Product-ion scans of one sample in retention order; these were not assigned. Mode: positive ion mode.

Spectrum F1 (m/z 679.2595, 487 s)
184.076; 4 / 337.109; 44 / 338.111; 10 / 365.141; 100 / 366.145; 21 / 514.421; 6
515.424; 2 / 677.477; 2

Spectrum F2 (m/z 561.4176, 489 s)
59.052; 6 / 87.047; 12 / 93.071; 5 / 99.079; 10 / 108.086; 9 / 115.077; 8
117.092; 19 / 137.106; 6 / 157.122; 8 / 175.135; 8 / 233.178; 18 / 261.112; 11
261.148; 8 / 325.201; 13 / 558.402; 6 / 559.307; 9 / 559.389; 100 / 559.422; 79

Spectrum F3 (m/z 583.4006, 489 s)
95.086; 1 / 117.092; 3 / 175.136; 1 / 227.127; 1 / 233.177; 2 / 267.164; 2
331.214; 1 / 337.105; 2 / 371.239; 1 / 389.258; 1 / 505.351; 1 / 563.368; 1
580.397; 4 / 580.888; 2 / 581.297; 1 / 581.406; 4 / 581.884; 1 / 583.400; 100

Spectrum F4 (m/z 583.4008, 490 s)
99.080; 1 / 111.081; 1 / 117.093; 4 / 125.099; 1 / 133.084; 2 / 149.061; 1
175.140; 1 / 267.159; 2 / 371.246; 1 / 389.252; 1 / 432.275; 1 / 447.295; 1
505.341; 2 / 580.387; 1 / 580.857; 1 / 580.893; 1 / 581.389; 2 / 583.400; 100

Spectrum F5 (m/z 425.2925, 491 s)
93.071; 1 / 109.104; 1 / 123.120; 1 / 131.086; 1 / 145.103; 1 / 152.997; 4
162.980; 1 / 180.993; 7 / 198.999; 1 / 425.292; 100

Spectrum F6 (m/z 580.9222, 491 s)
99.083; 41 / 108.086; 37 / 117.092; 97 / 133.084; 39 / 175.134; 70 / 233.178; 74
265.147; 39 / 267.161; 66 / 295.085; 40 / 313.205; 59 / 331.210; 50 / 337.106; 64
389.254; 85 / 505.338; 79 / 506.348; 42 / 563.386; 38 / 578.399; 37 / 579.356; 100

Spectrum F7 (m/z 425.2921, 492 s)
107.085; 2 / 109.104; 1 / 119.086; 1 / 121.100; 1 / 123.084; 1 / 131.088; 1
152.997; 5 / 162.979; 1 / 177.057; 1 / 180.992; 9 / 425.292; 100

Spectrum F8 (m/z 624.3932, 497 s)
262.997; 5 / 401.293; 2 / 477.995; 4 / 481.258; 2 / 540.013; 10 / 558.021; 4
621.417; 6 / 622.035; 100 / 622.420; 2

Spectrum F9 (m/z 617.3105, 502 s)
179.070; 15 / 259.038; 13 / 269.139; 25 / 275.030; 7 / 315.099; 31 / 389.173; 13
393.975; 6 / 401.291; 9 / 455.988; 7 / 477.995; 7 / 481.254; 8 / 540.011; 22
558.014; 7 / 561.247; 15 / 613.925; 11 / 614.429; 8 / 615.442; 12 / 617.311; 100

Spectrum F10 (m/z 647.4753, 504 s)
133.086; 2 / 337.052; 3 / 337.108; 100 / 338.111; 9 / 644.401; 4 / 645.400; 2
645.443; 3 / 647.475; 92

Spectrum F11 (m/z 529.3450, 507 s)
151.077; 11 / 177.057; 35 / 179.072; 27 / 195.066; 16 / 205.049; 12 / 207.068; 13
223.062; 83 / 224.066; 8 / 241.072; 17 / 251.058; 100 / 252.062; 13 / 269.069; 24
279.126; 17 / 307.123; 10 / 313.236; 8 / 325.130; 12 / 393.206; 16 / 527.385; 10

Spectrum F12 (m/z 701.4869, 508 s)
177.115; 1 / 184.074; 2 / 309.282; 2 / 310.287; 2 / 311.290; 1 / 687.485; 1
697.934; 1 / 699.456; 1 / 701.487; 100

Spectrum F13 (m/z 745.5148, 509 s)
124.998; 2 / 133.088; 3 / 184.076; 4 / 309.284; 3 / 310.292; 2 / 311.290; 2
337.109; 1 / 365.138; 2 / 591.349; 1 / 731.517; 7 / 732.510; 3 / 741.958; 2
742.463; 1 / 742.509; 2 / 743.428; 3 / 743.490; 3 / 743.539; 4 / 745.513; 100

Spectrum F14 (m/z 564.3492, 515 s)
125.001; 9 / 169.029; 8 / 309.282; 16 / 367.111; 15 / 401.292; 10 / 411.142; 8
445.321; 12 / 455.174; 8 / 471.335; 6 / 489.340; 13 / 499.191; 10 / 533.368; 15
543.215; 9 / 551.296; 6 / 561.381; 15 / 561.886; 7 / 562.389; 6 / 564.349; 100

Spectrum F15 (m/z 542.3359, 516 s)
125.002; 9 / 169.027; 9 / 323.089; 16 / 337.107; 13 / 367.114; 19 / 401.293; 15
411.145; 14 / 427.302; 9 / 445.315; 13 / 455.168; 9 / 471.331; 12 / 489.345; 18
499.194; 8 / 515.362; 12 / 533.372; 16 / 539.376; 13 / 539.879; 8 / 542.337; 100

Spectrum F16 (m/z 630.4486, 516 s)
99.081; 17 / 115.075; 15 / 117.092; 100 / 157.123; 17 / 175.135; 52 / 233.175; 27
313.201; 20 / 331.213; 18 / 371.247; 20 / 389.255; 48 / 447.292; 39 / 505.336; 42
533.371; 14 / 563.381; 37 / 603.409; 15 / 621.423; 37 / 622.430; 16 / 627.441; 26

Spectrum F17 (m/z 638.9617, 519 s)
89.061; 9 / 117.092; 25 / 157.105; 11 / 157.123; 11 / 175.135; 24 / 325.202; 100
326.199; 13 / 337.106; 79 / 338.114; 18 / 389.251; 21 / 415.311; 9 / 447.290; 14
505.339; 15 / 563.383; 13 / 635.434; 29 / 636.435; 18 / 637.396; 29 / 637.432; 24

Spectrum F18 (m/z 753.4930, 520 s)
133.086; 1 / 323.088; 8 / 339.253; 2 / 357.262; 2 / 367.115; 6 / 383.280; 2
401.290; 8 / 402.294; 3 / 419.221; 1 / 445.319; 6 / 446.322; 1 / 463.250; 2
489.346; 1 / 507.278; 2 / 750.525; 1 / 751.458; 3 / 751.526; 3 / 753.492; 100

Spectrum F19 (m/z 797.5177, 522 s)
89.062; 1 / 184.075; 8 / 279.062; 2 / 323.088; 6 / 337.108; 2 / 357.266; 2
367.114; 5 / 383.277; 1 / 401.289; 5 / 411.144; 1 / 445.316; 7 / 446.316; 1
463.241; 1 / 489.342; 3 / 507.276; 1 / 780.557; 1 / 795.542; 2 / 797.521; 100

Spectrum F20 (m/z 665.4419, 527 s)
117.093; 9 / 146.983; 2 / 175.134; 4 / 279.063; 7 / 295.230; 3 / 313.239; 6
323.092; 5 / 325.202; 6 / 357.264; 17 / 358.266; 4 / 365.139; 12 / 389.252; 3
401.289; 6 / 437.230; 4 / 447.290; 3 / 663.399; 2 / 663.465; 7 / 665.441; 100

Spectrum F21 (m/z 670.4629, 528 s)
117.091; 2 / 157.105; 2 / 175.135; 4 / 186.125; 2 / 233.177; 2 / 325.203; 4
365.139; 4 / 366.145; 1 / 389.254; 3 / 447.295; 2 / 505.341; 3 / 563.383; 1
621.419; 1 / 667.454; 5 / 667.517; 5 / 668.459; 2 / 668.523; 3 / 670.463; 100

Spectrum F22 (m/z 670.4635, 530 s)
117.093; 3 / 175.134; 3 / 186.128; 1 / 233.178; 2 / 313.205; 1 / 325.201; 2
331.212; 1 / 365.141; 4 / 389.254; 3 / 407.208; 4 / 447.296; 3 / 505.340; 2
563.380; 2 / 621.425; 2 / 667.460; 4 / 667.520; 3 / 668.522; 1 / 670.464; 100

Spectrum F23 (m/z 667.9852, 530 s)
117.092; 14 / 157.106; 6 / 175.134; 13 / 186.127; 6 / 233.179; 7 / 313.205; 6
313.238; 6 / 325.202; 9 / 357.264; 19 / 365.139; 12 / 389.257; 9 / 401.294; 7
437.234; 6 / 447.299; 7 / 505.341; 10 / 621.425; 8 / 665.444; 100 / 666.446; 39

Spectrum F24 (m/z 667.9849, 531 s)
117.093; 17 / 175.135; 9 / 233.177; 7 / 313.204; 6 / 313.238; 9 / 325.202; 8
357.265; 18 / 365.140; 15 / 366.143; 5 / 389.255; 8 / 401.291; 5 / 447.296; 10
505.337; 7 / 563.381; 7 / 621.426; 6 / 665.370; 6 / 665.443; 100 / 666.446; 41

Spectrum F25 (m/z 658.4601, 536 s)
81.032; 11 / 115.077; 100 / 117.091; 27 / 173.117; 22 / 175.134; 10 / 213.111; 16
305.070; 13 / 311.183; 13 / 329.196; 9 / 369.225; 13 / 387.239; 21 / 401.212; 14
445.280; 19 / 503.314; 12 / 643.451; 16 / 655.437; 54 / 655.934; 29 / 656.438; 19

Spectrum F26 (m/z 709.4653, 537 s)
279.062; 6 / 280.266; 3 / 323.091; 5 / 337.104; 3 / 339.253; 4 / 357.264; 16
365.137; 100 / 366.140; 26 / 367.146; 4 / 401.291; 11 / 419.218; 3 / 437.229; 5
692.658; 3 / 706.472; 10 / 706.970; 6 / 707.416; 4 / 707.487; 9 / 709.464; 99

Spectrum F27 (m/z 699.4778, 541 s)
115.076; 2 / 117.091; 5 / 157.105; 1 / 157.125; 2 / 175.133; 3 / 186.124; 2
215.148; 1 / 233.178; 2 / 313.202; 2 / 331.211; 2 / 389.250; 2 / 447.289; 3
505.335; 4 / 563.376; 2 / 621.417; 2 / 679.458; 2 / 696.467; 1 / 699.479; 100

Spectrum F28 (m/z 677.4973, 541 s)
87.045; 3 / 99.080; 3 / 108.086; 6 / 115.076; 3 / 117.091; 10 / 137.107; 3
157.122; 4 / 175.133; 6 / 233.174; 3 / 337.105; 41 / 338.108; 7 / 365.136; 100
366.140; 15 / 675.442; 2

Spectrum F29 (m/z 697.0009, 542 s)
117.091; 81 / 157.105; 43 / 175.134; 100 / 186.124; 51 / 215.146; 22 / 233.176; 46
313.200; 31 / 331.211; 38 / 389.251; 60 / 447.292; 72 / 505.337; 63 / 506.341; 22
563.373; 38 / 621.419; 46 / 679.464; 41 / 693.458; 75 / 694.461; 65 / 695.469; 68

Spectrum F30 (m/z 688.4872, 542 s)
115.076; 33 / 117.091; 100 / 157.104; 24 / 157.123; 28 / 175.133; 82 / 186.124; 23
227.129; 40 / 233.175; 46 / 313.200; 23 / 331.209; 30 / 389.250; 67 / 397.222; 23
447.293; 65 / 483.367; 19 / 505.339; 59 / 563.375; 41 / 621.419; 40 / 679.463; 30

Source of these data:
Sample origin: Homo sapiens
MS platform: maXis
Preparation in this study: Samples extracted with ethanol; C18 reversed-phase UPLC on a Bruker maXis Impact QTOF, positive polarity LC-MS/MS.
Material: oral cavity swab
Method: C18 RP-UPLC maXis Impact positive mode
Clinical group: healthy late preterm infant
